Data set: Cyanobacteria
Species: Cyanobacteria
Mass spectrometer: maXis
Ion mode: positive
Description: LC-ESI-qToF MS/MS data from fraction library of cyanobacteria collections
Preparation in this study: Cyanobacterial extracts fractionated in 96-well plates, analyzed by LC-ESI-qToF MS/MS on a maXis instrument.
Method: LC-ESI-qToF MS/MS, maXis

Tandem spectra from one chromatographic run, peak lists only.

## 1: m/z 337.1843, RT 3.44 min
106.079 92
110.975 80
119.087 141
123.083 77
125.062 97
133.063 82
142.073 94
145.098 80
146.037 80
158.089 94
162.097 119
185.104 80
187.147 82
191.207 104
195.098 147
195.136 90
199.146 97
201.133 85
212.149 80
229.134 82
245.157 102
259.146 104
272.169 78
275.199 140
276.133 85
277.079 184
277.169 84
277.215 85
278.190 84
279.187 87
290.143 80
304.198 78
309.079 87
317.207 160
319.133 87
335.218 999

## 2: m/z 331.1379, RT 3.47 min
107.049 151
109.099 127
130.089 156
141.159 145
145.098 220
151.108 142
159.119 136
171.100 127
187.086 133
189.135 162
209.045 127
212.164 139
217.154 168
225.128 133
232.059 127
247.080 130
249.105 133
253.147 180
257.014 145
257.190 136
258.221 127
259.129 238
267.114 154
275.195 130
279.233 397
280.228 151
283.159 136
286.181 145
287.161 264
293.212 127
309.146 142
311.835 127
312.243 136
315.189 272
329.173 999
329.225 321

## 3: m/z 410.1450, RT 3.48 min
54.992 561
105.069 588
108.972 534
126.126 725
139.004 602
145.067 548
146.102 739
171.077 889
173.081 780
190.122 548
210.056 630
216.068 561
217.023 670
224.076 588
226.037 534
247.058 630
251.040 602
257.196 534
260.057 534
273.086 876
273.119 534
274.143 548
299.197 602
307.124 670
319.126 575
329.167 999
331.119 548
331.188 712
353.192 561
357.204 561
363.140 561
369.169 588
382.124 548
383.190 561
390.689 534
391.181 698

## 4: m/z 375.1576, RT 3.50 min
111.908 393
133.096 315
152.113 417
152.997 323
155.101 315
169.162 393
171.103 346
193.048 448
193.077 409
194.115 370
195.001 370
199.118 338
201.068 330
207.151 378
211.116 362
231.139 362
233.125 370
239.179 323
249.161 346
269.194 386
273.185 370
286.161 441
287.138 417
288.127 362
292.204 496
294.129 386
295.072 370
296.156 401
317.167 330
334.659 354
344.249 378
345.128 330
345.261 315
356.119 456
373.192 999
373.243 330

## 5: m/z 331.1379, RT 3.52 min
97.066 331
118.067 301
128.071 361
129.070 361
131.046 325
133.031 272
137.066 408
145.101 337
146.099 278
153.022 325
159.120 337
171.098 361
175.111 296
182.120 361
203.145 272
205.131 278
214.141 544
216.130 272
241.087 290
241.118 479
245.117 331
256.110 337
257.082 301
262.924 284
263.069 290
274.163 278
279.229 751
283.164 278
287.153 361
290.015 372
293.079 349
297.241 461
309.202 378
311.220 633
315.200 668
329.167 999

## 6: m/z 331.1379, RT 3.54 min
111.078 623
115.040 576
122.103 411
123.114 458
131.085 764
136.968 482
157.030 600
173.094 999
180.037 529
183.077 482
191.039 658
193.146 541
201.124 552
203.141 611
212.117 494
213.089 447
213.249 505
215.142 411
222.147 634
240.179 482
251.159 552
257.126 447
258.196 517
269.150 541
276.212 411
279.229 529
280.028 435
283.155 447
287.124 435
287.151 517
292.102 541
299.084 552
315.157 517
315.196 564
329.190 776

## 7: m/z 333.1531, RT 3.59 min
95.086 85
135.118 58
138.079 75
149.140 59
151.108 83
157.081 65
163.147 69
168.045 78
169.029 82
175.999 70
186.129 59
187.985 59
197.118 85
201.116 65
205.086 67
213.171 59
223.109 74
228.115 59
243.217 59
252.992 59
253.055 66
254.098 63
261.191 62
278.220 61
279.229 65
289.181 159
292.068 78
303.955 59
307.166 59
314.185 65
314.875 63
315.201 69
317.212 160
318.211 83
322.319 73
331.188 999

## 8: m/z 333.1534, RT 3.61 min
97.066 93
120.075 72
125.058 70
133.100 70
137.058 90
145.114 87
163.075 73
165.089 97
169.120 70
177.094 91
178.032 85
181.128 90
185.094 94
188.152 72
201.167 72
219.090 79
231.100 79
241.124 75
243.171 73
245.999 72
254.923 75
258.282 73
268.112 84
269.150 85
271.159 108
278.210 104
279.226 78
280.141 87
291.193 180
292.188 78
294.928 84
297.188 76
299.208 129
309.083 88
315.187 137
331.185 999

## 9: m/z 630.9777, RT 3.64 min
157.100 103
183.020 98
226.950 98
267.190 105
271.169 105
353.165 101
358.171 105
371.195 111
388.137 118
394.046 124
396.036 115
407.034 141
409.022 109
412.074 111
425.198 109
447.184 111
463.543 111
466.102 466
467.106 445
468.100 255
469.100 139
499.169 107
503.020 109
523.044 103
546.712 103
556.122 98
595.091 999
596.090 351
597.088 635
598.079 115
610.386 197
613.119 113
626.359 113
628.293 141
628.414 163
629.288 139

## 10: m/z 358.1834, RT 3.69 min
130.055 249
133.102 176
147.116 184
163.079 203
164.071 226
167.105 184
173.139 218
181.857 191
182.074 203
183.087 999
183.117 191
184.085 184
190.130 176
212.074 203
213.075 176
214.131 187
216.109 184
220.185 237
229.123 203
241.195 325
252.903 180
262.139 406
279.185 317
288.924 203
297.198 176
298.156 176
313.175 417
315.184 344
316.930 283
319.219 218
320.062 199
320.119 222
328.954 214
339.204 237
343.231 211
356.187 283

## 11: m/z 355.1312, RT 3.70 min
97.053 204
98.056 178
109.101 141
138.088 148
154.940 166
161.098 233
165.064 155
171.113 300
177.088 141
183.089 999
184.091 296
188.059 166
210.129 189
215.055 148
216.144 144
220.067 189
227.926 163
257.120 181
258.126 196
262.154 152
269.103 159
279.191 259
280.095 207
280.198 174
289.104 159
290.109 185
305.098 155
308.133 174
313.177 252
315.161 166
336.248 163
337.241 178
340.196 170
346.667 166
347.156 155
353.270 174

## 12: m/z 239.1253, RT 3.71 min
53.923 465
111.038 831
115.038 455
121.100 643
124.032 514
133.110 653
143.142 465
153.054 524
155.057 475
156.027 495
162.969 782
163.117 495
163.150 504
166.093 594
171.005 485
171.074 504
173.063 544
179.135 465
180.979 534
181.098 504
182.074 534
187.963 465
193.130 485
194.104 485
196.139 683
198.086 495
199.103 485
201.158 475
207.088 475
210.091 524
217.935 554
219.065 554
221.192 999
223.115 564
223.178 465
231.133 504

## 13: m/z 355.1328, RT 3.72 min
94.030 76
95.080 89
97.047 87
98.060 98
103.981 85
119.082 87
128.060 78
129.068 168
136.078 79
138.095 78
147.111 87
167.916 97
168.146 100
170.128 89
170.980 79
175.150 104
182.079 174
183.087 999
220.930 85
231.206 81
239.028 83
240.140 87
249.187 79
257.184 187
262.145 195
262.992 74
270.008 81
275.224 102
279.119 78
279.186 83
295.212 110
321.701 74
334.219 98
334.753 104
345.021 91
353.158 89

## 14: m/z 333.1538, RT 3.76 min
72.875 244
121.100 268
133.024 325
133.114 356
149.092 275
167.072 219
173.099 306
179.965 225
183.115 256
184.169 244
185.094 225
191.144 262
197.123 306
201.082 231
206.081 231
206.107 268
211.891 237
217.116 268
223.153 368
237.167 256
241.170 268
242.157 219
244.130 319
249.114 368
257.161 293
265.965 293
266.988 287
272.166 256
274.937 262
295.198 268
300.152 268
308.971 250
309.885 237
313.207 287
315.188 337
331.188 999

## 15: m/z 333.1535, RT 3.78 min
51.894 311
95.087 381
117.066 281
143.993 196
147.938 291
175.113 201
177.080 261
177.120 191
181.101 226
184.123 201
201.096 206
203.008 186
235.091 191
241.183 221
252.160 361
257.956 176
271.113 176
276.205 176
294.211 216
295.194 211
295.222 191
314.176 176
315.193 221
317.110 211
317.213 186
331.188 999
331.225 437

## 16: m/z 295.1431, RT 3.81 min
105.072 166
117.070 158
121.896 203
123.114 158
131.086 177
133.104 184
134.100 144
145.096 361
149.089 184
151.074 181
159.120 195
160.131 877
161.137 280
165.120 158
173.126 206
174.214 195
175.163 232
177.088 181
177.120 210
193.121 144
196.074 181
228.058 192
236.096 170
239.123 188
257.250 184
259.206 151
263.162 177
266.049 170
275.194 317
276.205 240
277.178 151
277.214 465
279.200 151
279.279 203
284.125 155
293.243 999

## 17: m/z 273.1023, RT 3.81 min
105.067 245
113.056 213
115.038 197
119.084 221
126.068 200
127.050 209
131.083 313
132.085 193
143.087 333
145.097 285
147.080 249
147.116 289
153.090 197
155.081 200
156.091 193
161.093 200
163.145 297
169.099 229
171.114 289
173.133 205
174.125 197
179.104 321
183.123 261
187.146 445
189.100 225
195.173 409
197.062 209
205.119 289
205.158 461
211.151 205
214.261 217
223.172 999
227.142 257
235.128 257
254.256 197
257.190 586

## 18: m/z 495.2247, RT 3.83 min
100.078 157
104.998 127
106.002 145
161.128 133
174.072 130
185.067 130
198.041 142
205.083 145
223.119 142
225.115 228
234.110 157
235.098 999
237.104 180
241.118 133
241.140 124
244.118 130
251.163 236
253.111 503
254.118 124
265.168 195
266.169 124
267.125 683
271.123 213
285.136 869
286.135 210
296.214 157
367.228 160
368.239 130
368.754 163
415.348 130
435.659 195
464.280 171
467.289 136
469.225 180
480.178 124
492.310 127

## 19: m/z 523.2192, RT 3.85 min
251.161 999
252.164 166
273.141 44
295.187 120

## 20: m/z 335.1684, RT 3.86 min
95.084 85
117.065 81
128.062 117
130.078 81
133.068 83
133.101 117
149.053 91
149.107 97
155.090 107
159.054 103
165.092 85
175.024 85
175.066 81
175.153 95
180.144 101
181.112 97
186.790 87
193.094 81
207.111 95
217.117 83
218.129 93
221.158 95
223.160 95
248.111 95
262.070 109
271.216 89
275.119 99
275.211 89
280.235 99
291.199 113
295.188 411
296.188 93
298.146 85
301.222 107
315.184 89
333.203 999

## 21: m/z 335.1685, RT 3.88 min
98.072 51
117.070 47
123.079 57
129.061 65
139.092 55
145.101 51
147.075 47
149.100 61
169.094 58
185.056 55
185.089 55
186.040 46
205.161 66
209.189 44
217.122 57
219.144 53
229.117 62
247.165 53
257.969 46
258.113 46
259.201 49
265.207 47
272.182 46
278.110 89
284.082 54
295.187 484
295.239 63
299.213 46
303.170 49
314.208 46
317.211 83
318.160 49
325.093 46
332.206 46
333.204 999
335.170 53

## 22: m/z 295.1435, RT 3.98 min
90.970 70
105.069 52
107.084 98
123.079 66
125.116 59
129.069 53
132.090 49
135.116 57
136.080 51
137.099 58
142.951 55
147.012 53
147.117 66
149.135 94
157.095 60
160.131 100
161.127 50
177.128 64
183.117 64
190.135 63
193.121 100
195.092 50
221.128 70
231.157 59
236.209 51
239.117 64
257.186 52
268.127 63
271.113 60
277.185 51
277.219 68
278.227 57
280.118 59
286.983 76
293.209 999
295.143 56

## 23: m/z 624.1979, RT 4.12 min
157.095 280
164.079 306
166.003 313
205.047 306
260.195 280
295.183 286
310.154 286
323.230 373
352.212 320
353.147 380
355.289 320
356.907 300
377.038 360
385.098 280
394.260 280
405.272 280
414.241 286
424.895 300
434.223 313
442.248 566
443.250 353
444.864 333
464.237 280
469.236 313
478.230 999
478.871 393
529.281 386
542.867 326
546.275 306
550.599 286
559.044 286
572.295 306
590.372 713
604.366 360
620.294 286
620.844 306

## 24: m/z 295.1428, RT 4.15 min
96.092 128
111.084 91
121.098 87
123.116 89
133.098 83
139.072 91
147.120 111
152.043 122
156.997 140
158.962 114
160.134 440
162.135 87
164.063 95
173.131 111
187.129 89
201.158 169
211.984 97
217.116 113
219.144 91
230.003 93
231.136 97
235.140 128
237.247 97
239.243 109
247.064 97
251.106 85
257.250 107
275.200 318
277.215 167
278.219 101
279.229 85
293.136 118
293.170 334
293.208 999
293.241 712
293.287 97

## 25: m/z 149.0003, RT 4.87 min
94.968 314
98.021 217
98.094 308
106.004 634
106.065 245
109.967 337
110.011 217
116.941 308
120.081 303
121.029 274
122.029 245
123.963 200
124.030 308
124.112 223
128.109 217
129.976 228
130.007 320
132.004 274
132.087 223
133.100 234
134.099 508
135.101 999
137.106 263
147.087 223

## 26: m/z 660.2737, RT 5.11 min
114.065 376
134.097 495
135.024 427
137.129 359
177.102 427
305.171 367
345.202 359
366.988 359
368.869 384
371.162 376
396.207 376
410.755 470
443.288 359
453.273 342
466.092 359
473.326 495
498.274 606
511.135 393
517.317 350
528.171 359
541.223 384
548.329 401
551.338 401
560.278 999
561.287 478
562.287 410
582.787 384
591.295 376
592.951 367
596.835 350
597.335 436
598.341 376
606.316 350
614.841 376
616.880 359
657.382 359

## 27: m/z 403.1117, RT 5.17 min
64.092 189
132.990 216
133.985 235
149.092 166
154.962 166
154.982 189
159.089 221
160.087 175
160.989 212
177.090 999
178.099 189
209.011 198
217.078 405
227.028 193
288.137 239
293.120 198
307.082 189
315.191 341
315.910 207
316.186 414
323.213 249
331.150 184
332.148 161
338.184 170
341.184 198
343.854 189
400.249 221
401.241 166

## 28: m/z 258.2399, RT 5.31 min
103.076 327
113.993 411
120.971 439
123.114 448
133.059 373
159.079 364
159.144 383
161.100 327
176.935 327
179.957 411
184.131 467
192.163 467
203.096 345
207.170 784
208.166 430
218.005 252
220.936 411
228.181 458
234.884 355
240.874 327
256.297 999

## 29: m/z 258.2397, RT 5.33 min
101.000 428
107.090 726
109.061 523
111.007 452
119.084 619
123.118 428
125.098 690
133.101 726
161.095 737
162.150 512
164.107 500
165.127 523
165.166 749
180.186 476
181.074 440
189.162 726
193.080 583
193.140 488
196.133 500
196.956 666
198.921 500
199.144 440
203.110 999
207.175 476
207.214 440
208.180 500
210.105 523
212.149 619
215.951 416
220.215 630
234.079 559
237.059 583
240.263 416
243.202 464

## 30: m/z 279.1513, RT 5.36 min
95.082 831
107.082 727
109.100 416
112.114 384
116.105 392
121.100 432
123.118 911
144.935 344
149.135 424
151.113 360
153.127 344
159.125 496
163.145 384
171.968 384
173.131 368
176.152 384
179.137 503
182.096 352
186.939 416
191.108 583
195.138 360
205.197 360
207.174 408
221.782 360
222.951 352
225.077 360
244.040 455
245.219 999
246.999 503
247.233 352
259.957 432
261.219 447
263.230 503
264.245 447
268.147 432
275.244 392
